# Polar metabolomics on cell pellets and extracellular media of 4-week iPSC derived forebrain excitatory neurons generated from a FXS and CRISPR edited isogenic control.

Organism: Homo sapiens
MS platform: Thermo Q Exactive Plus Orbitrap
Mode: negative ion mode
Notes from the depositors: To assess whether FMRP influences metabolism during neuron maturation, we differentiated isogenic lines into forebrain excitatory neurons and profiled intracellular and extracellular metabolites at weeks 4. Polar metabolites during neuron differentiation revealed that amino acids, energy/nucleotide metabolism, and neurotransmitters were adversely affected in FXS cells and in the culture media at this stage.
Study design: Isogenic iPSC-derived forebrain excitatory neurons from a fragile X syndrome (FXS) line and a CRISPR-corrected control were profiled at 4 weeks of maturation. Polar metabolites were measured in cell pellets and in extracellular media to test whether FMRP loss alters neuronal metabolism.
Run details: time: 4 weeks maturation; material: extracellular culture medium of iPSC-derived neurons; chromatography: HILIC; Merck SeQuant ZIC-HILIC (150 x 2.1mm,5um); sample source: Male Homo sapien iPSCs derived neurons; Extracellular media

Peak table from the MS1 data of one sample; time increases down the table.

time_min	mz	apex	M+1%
9.51	136.039	7.5e4	-
9.51	408.970	6.5e4	-
9.51	254.080	5.4e4	-
9.53	147.030	3.9e5	-
9.53	205.073	3.9e5	-
9.53	212.094	3.7e5	-
9.53	159.030	3.4e5	-
9.53	160.062	3.3e5	-
9.53	176.046	2.6e5	-
9.53	143.035	2.4e5	-
9.53	177.041	2.3e5	-
9.53	97.003	2.0e5	-
9.53	141.066	2.0e5	-
9.53	146.046	2.0e5	-
9.53	223.074	2.0e5	-
9.53	190.062	1.9e5	-
9.53	189.041	1.8e5	-
9.53	172.070	1.8e5	-
9.53	269.116	1.7e5	-
9.53	212.057	1.7e5	-
9.53	220.084	1.6e5	-
9.53	186.067	1.5e5	-
9.53	126.055	1.5e5	-
9.53	158.054	1.4e5	-
9.53	109.003	1.4e5	-
9.53	99.055	1.3e5	-
9.53	227.069	1.3e5	-
9.53	258.100	1.2e5	-
9.53	164.065	1.2e5	-
9.53	215.068	1.2e5	-
9.53	139.062	1.2e5	-
9.53	238.085	1.2e5	-
9.53	171.031	1.1e5	-
9.53	152.082	1.0e5	-
9.53	240.100	1.0e5	-
9.53	194.056	1.0e5	-
9.53	204.052	9.8e4	-
9.53	242.068	9.7e4	-
9.53	151.070	9.7e4	-
9.53	244.120	9.6e4	-
